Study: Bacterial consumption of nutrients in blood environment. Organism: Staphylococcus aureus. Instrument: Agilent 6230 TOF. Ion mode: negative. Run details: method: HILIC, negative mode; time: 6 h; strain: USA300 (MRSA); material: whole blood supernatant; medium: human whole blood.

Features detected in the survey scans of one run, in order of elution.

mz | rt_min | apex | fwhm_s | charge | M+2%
124.990 | 11.88 | 1.7e4 | 83 | - | -
339.220 | 11.88 | 1.5e4 | 26 | - | -
235.034 | 11.88 | 9.2e3 | 43 | - | -
270.057 | 11.88 | 7.5e3 | 10 | - | -
237.087 | 11.89 | 2.9e4 | 27 | - | -
219.006 | 11.89 | 1.4e4 | 24 | - | -
295.043 | 11.89 | 1.4e4 | 20 | - | -
283.076 | 11.89 | 1.0e4 | 8 | - | -
501.008 | 11.89 | 1.0e4 | 17 | - | -
553.020 | 11.89 | 9.7e3 | 12 | - | -
243.080 | 11.89 | 8.7e3 | 8 | - | -
205.965 | 11.89 | 8.3e3 | 21 | - | -
365.116 | 11.89 | 6.0e3 | 11 | - | -
203.055 | 11.91 | 2.7e4 | 14 | - | -
213.955 | 11.91 | 2.0e4 | 13 | - | -
159.064 | 11.91 | 1.7e4 | 20 | - | -
90.130 | 11.91 | 1.6e4 | 13 | - | -
288.947 | 11.91 | 1.5e4 | 9 | - | -
291.202 | 11.91 | 1.3e4 | 5 | - | -
485.033 | 11.91 | 1.1e4 | 13 | - | -
449.158 | 11.91 | 1.0e4 | 13 | - | -
433.022 | 11.91 | 9.0e3 | 15 | - | -
343.043 | 11.91 | 7.9e3 | 9 | - | -
229.053 | 11.91 | 7.5e3 | 6 | - | -
291.028 | 11.91 | 7.0e3 | 12 | - | -
274.949 | 11.93 | 2.5e4 | 33 | - | -
286.953 | 11.93 | 2.4e4 | 13 | - | -
283.008 | 11.93 | 2.1e4 | 10 | - | -
365.037 | 11.93 | 1.1e4 | 15 | - | -
224.948 | 11.93 | 8.6e3 | 23 | - | -
248.042 | 11.93 | 7.9e3 | 12 | - | -
411.029 | 11.93 | 7.9e3 | 9 | - | -
92.927 | 11.93 | 7.6e3 | 17 | - | -
479.017 | 11.93 | 6.4e3 | 12 | - | -
246.051 | 11.93 | 6.4e3 | 12 | - | -
318.116 | 11.94 | 2.4e4 | 35 | - | -
226.046 | 11.94 | 1.1e4 | 65 | - | -
178.949 | 11.94 | 1.1e4 | 17 | - | -
192.974 | 11.94 | 9.3e3 | 6 | - | -
259.075 | 11.94 | 6.7e3 | 13 | - | -
494.992 | 11.94 | 5.9e3 | 11 | - | -
222.955 | 11.96 | 1.3e4 | 26 | - | -
217.019 | 11.96 | 1.2e4 | 10 | - | -
157.009 | 11.96 | 1.1e4 | 84 | - | -
135.970 | 11.98 | 3.1e4 | 145 | - | -
111.866 | 11.98 | 1.4e4 | 5 | - | -
290.946 | 11.98 | 1.3e4 | 12 | - | -
1021.610 | 11.98 | 1.1e4 | 13 | - | -
152.990 | 11.98 | 7.7e3 | 5 | - | -
327.064 | 11.98 | 7.0e3 | 5 | - | -
134.948 | 11.99 | 2.1e4 | 10 | - | -
297.151 | 11.99 | 1.7e4 | 62 | 1 | -
362.937 | 11.99 | 1.1e4 | 8 | - | -
326.910 | 11.99 | 9.6e3 | 13 | - | -
240.093 | 11.99 | 9.5e3 | 8 | - | -
238.937 | 11.99 | 8.3e3 | 6 | - | -
394.893 | 11.99 | 8.2e3 | 16 | - | -
157.975 | 11.99 | 6.6e3 | 11 | - | -
549.078 | 11.99 | 6.5e3 | 14 | - | -
103.976 | 12.01 | 3.0e4 | 17 | - | -
153.973 | 12.01 | 2.7e4 | 16 | - | -
213.941 | 12.01 | 1.9e4 | 5 | - | -
294.950 | 12.01 | 1.3e4 | 7 | - | -
300.920 | 12.01 | 1.1e4 | 12 | - | -
286.948 | 12.01 | 9.6e3 | 6 | - | -
517.255 | 12.01 | 9.0e3 | 26 | 1 | -
150.946 | 12.01 | 8.2e3 | 11 | - | -
318.916 | 12.01 | 6.8e3 | 5 | - | -
121.943 | 12.03 | 1.5e4 | 10 | - | -
148.952 | 12.03 | 1.4e4 | 7 | - | -
1055.867 | 12.03 | 6.4e3 | 10 | - | -
514.882 | 12.03 | 6.1e3 | 21 | - | -
136.864 | 12.04 | 3.0e4 | 7 | - | -
495.303 | 12.04 | 1.5e4 | 10 | 1 | 52
330.921 | 12.04 | 9.1e3 | 28 | - | -
482.867 | 12.04 | 7.0e3 | 9 | - | -
398.909 | 12.04 | 6.4e3 | 6 | - | -
524.847 | 12.04 | 5.9e3 | 56 | - | -
190.928 | 12.06 | 2.0e4 | 9 | - | -
424.905 | 12.06 | 1.1e4 | 15 | - | -
456.866 | 12.06 | 7.1e3 | 55 | - | -
298.937 | 12.06 | 7.0e3 | 7 | - | -
522.321 | 12.06 | 6.5e3 | 13 | - | -
340.937 | 12.06 | 6.4e3 | 10 | - | -
560.829 | 12.06 | 6.3e3 | 36 | - | -
284.931 | 12.08 | 1.8e4 | 83 | - | -
388.879 | 12.08 | 9.0e3 | 33 | - | -
158.846 | 12.08 | 6.0e3 | 8 | - | -
983.993 | 12.09 | 3.2e4 | 38 | 1 | -
164.835 | 12.09 | 2.9e4 | 7 | - | -
258.924 | 12.09 | 1.5e4 | 9 | - | -
189.931 | 12.09 | 9.1e3 | 13 | - | -
292.936 | 12.09 | 9.1e3 | 35 | - | -
544.847 | 12.09 | 7.7e3 | 8 | - | -
528.864 | 12.09 | 6.9e3 | 9 | - | -
126.880 | 12.11 | 1.9e4 | 8 | - | -
169.872 | 12.11 | 1.5e4 | 7 | - | -
128.877 | 12.11 | 1.4e4 | 8 | - | -
460.879 | 12.11 | 1.0e4 | 20 | - | -
320.890 | 12.11 | 9.7e3 | 9 | - | -
187.861 | 12.11 | 8.3e3 | 7 | - | -
238.858 | 12.11 | 8.2e3 | 9 | - | -
179.898 | 12.11 | 6.4e3 | 9 | - | -
189.858 | 12.11 | 6.3e3 | 6 | - | -
324.930 | 12.11 | 6.0e3 | 8 | - | -
272.957 | 12.13 | 2.9e4 | 31 | - | -
160.975 | 12.13 | 2.2e4 | 57 | - | -
190.923 | 12.13 | 2.2e4 | 6 | - | -
273.959 | 12.13 | 9.8e3 | 18 | - | -
404.913 | 12.13 | 7.6e3 | 31 | - | -
192.925 | 12.14 | 8.7e3 | 6 | - | -
450.848 | 12.14 | 7.2e3 | 15 | - | -
506.861 | 12.14 | 6.7e3 | 45 | - | -
436.870 | 12.14 | 6.3e3 | 13 | - | -
1022.647 | 12.16 | 8.4e3 | 12 | - | -
322.882 | 12.16 | 8.1e3 | 8 | - | -
356.920 | 12.18 | 2.1e4 | 64 | 1 | -
402.913 | 12.18 | 1.6e4 | 35 | 1 | -
305.918 | 12.18 | 1.3e4 | 36 | - | -
294.884 | 12.18 | 1.2e4 | 38 | - | -
306.918 | 12.18 | 1.0e4 | 7 | - | -
308.917 | 12.18 | 8.9e3 | 5 | - | -
438.866 | 12.18 | 7.0e3 | 21 | - | -
532.869 | 12.19 | 1.0e4 | 31 | - | -
195.854 | 12.19 | 6.8e3 | 21 | - | -
175.827 | 12.19 | 6.7e3 | 29 | - | -
198.923 | 12.19 | 6.6e3 | 5 | - | -
792.842 | 12.19 | 6.2e3 | 13 | - | -
63.983 | 12.19 | 6.1e3 | 14 | - | -
616.836 | 12.21 | 1.3e4 | 37 | - | -
522.851 | 12.21 | 1.2e4 | 33 | - | -
197.855 | 12.21 | 7.6e3 | 5 | - | -
658.818 | 12.21 | 6.4e3 | 20 | - | -
173.830 | 12.23 | 1.8e4 | 30 | - | -
392.893 | 12.23 | 1.3e4 | 28 | - | -
191.943 | 12.23 | 6.5e3 | 19 | - | -
289.938 | 12.24 | 1.9e4 | 38 | - | -
590.835 | 12.24 | 1.0e4 | 43 | 1 | -
554.860 | 12.24 | 8.6e3 | 21 | - | -
362.925 | 12.24 | 6.7e3 | 6 | - | -
278.909 | 12.26 | 1.1e4 | 31 | - | -
622.815 | 12.26 | 6.7e3 | 19 | - | -
150.946 | 12.26 | 6.2e3 | 26 | - | -
486.879 | 12.28 | 2.1e4 | 41 | 1 | 30
262.933 | 12.28 | 1.2e4 | 37 | - | -
518.838 | 12.28 | 7.9e3 | 43 | - | -
470.898 | 12.28 | 7.2e3 | 32 | - | -
636.818 | 12.28 | 7.1e3 | 41 | - | -
476.859 | 12.29 | 1.3e4 | 61 | - | -
132.938 | 12.29 | 1.2e4 | 6 | - | -
638.822 | 12.29 | 6.7e3 | 36 | - | -
528.859 | 12.29 | 6.6e3 | 26 | - | -
134.944 | 12.29 | 6.4e3 | 12 | - | -
216.948 | 12.29 | 6.4e3 | 15 | - | -
340.940 | 12.29 | 6.1e3 | 13 | - | -
610.824 | 12.29 | 5.9e3 | 44 | - | -
144.920 | 12.31 | 1.6e4 | 15 | - | -
308.924 | 12.31 | 1.2e4 | 10 | - | -
720.792 | 12.31 | 8.3e3 | 46 | - | -
208.967 | 12.31 | 8.1e3 | 8 | - | -
648.797 | 12.33 | 7.3e3 | 34 | 1 | -
586.823 | 12.33 | 6.9e3 | 74 | - | -
626.810 | 12.33 | 6.0e3 | 44 | - | -
176.827 | 12.34 | 3.3e4 | 28 | - | -
502.858 | 12.34 | 2.9e4 | 38 | 1 | -
564.829 | 12.34 | 2.4e4 | 33 | 1 | -
606.817 | 12.34 | 1.4e4 | 43 | 1 | 35
700.797 | 12.34 | 9.8e3 | 25 | - | -
652.807 | 12.34 | 9.2e3 | 40 | 1 | -
548.850 | 12.36 | 2.0e4 | 35 | - | -
550.846 | 12.36 | 6.9e3 | 35 | - | -
492.838 | 12.36 | 6.8e3 | 6 | - | -
252.900 | 12.38 | 6.1e3 | 27 | - | -
252.844 | 12.38 | 5.9e3 | 28 | - | -
190.892 | 12.39 | 2.6e4 | 6 | - | -
140.866 | 12.39 | 2.1e4 | 25 | - | -
538.832 | 12.39 | 1.5e4 | 35 | 1 | -
246.852 | 12.39 | 1.5e4 | 29 | - | -
144.915 | 12.39 | 1.5e4 | 6 | - | -
408.872 | 12.39 | 1.5e4 | 33 | - | -
258.926 | 12.39 | 1.2e4 | 5 | - | -
694.788 | 12.39 | 1.1e4 | 35 | - | -
326.756 | 12.39 | 1.0e4 | 7 | - | -
678.807 | 12.39 | 8.1e3 | 41 | 1 | -
700.801 | 12.39 | 7.5e3 | 24 | - | -
824.745 | 12.39 | 6.2e3 | 42 | - | -
188.892 | 12.41 | 2.9e4 | 17 | - | -
632.815 | 12.41 | 1.8e4 | 37 | 1 | 29
248.850 | 12.41 | 1.8e4 | 25 | - | -
192.887 | 12.41 | 1.7e4 | 13 | - | -
250.847 | 12.41 | 1.3e4 | 22 | - | -
198.922 | 12.41 | 9.8e3 | 11 | - | -
186.855 | 12.41 | 9.4e3 | 31 | - | -
324.757 | 12.41 | 9.1e3 | 7 | - | -
192.921 | 12.41 | 9.0e3 | 7 | - | -
736.774 | 12.41 | 8.3e3 | 40 | - | -
328.753 | 12.41 | 8.1e3 | 6 | - | -
328.879 | 12.41 | 7.1e3 | 7 | - | -
197.853 | 12.41 | 6.6e3 | 11 | - | -
200.917 | 12.41 | 6.4e3 | 13 | - | -
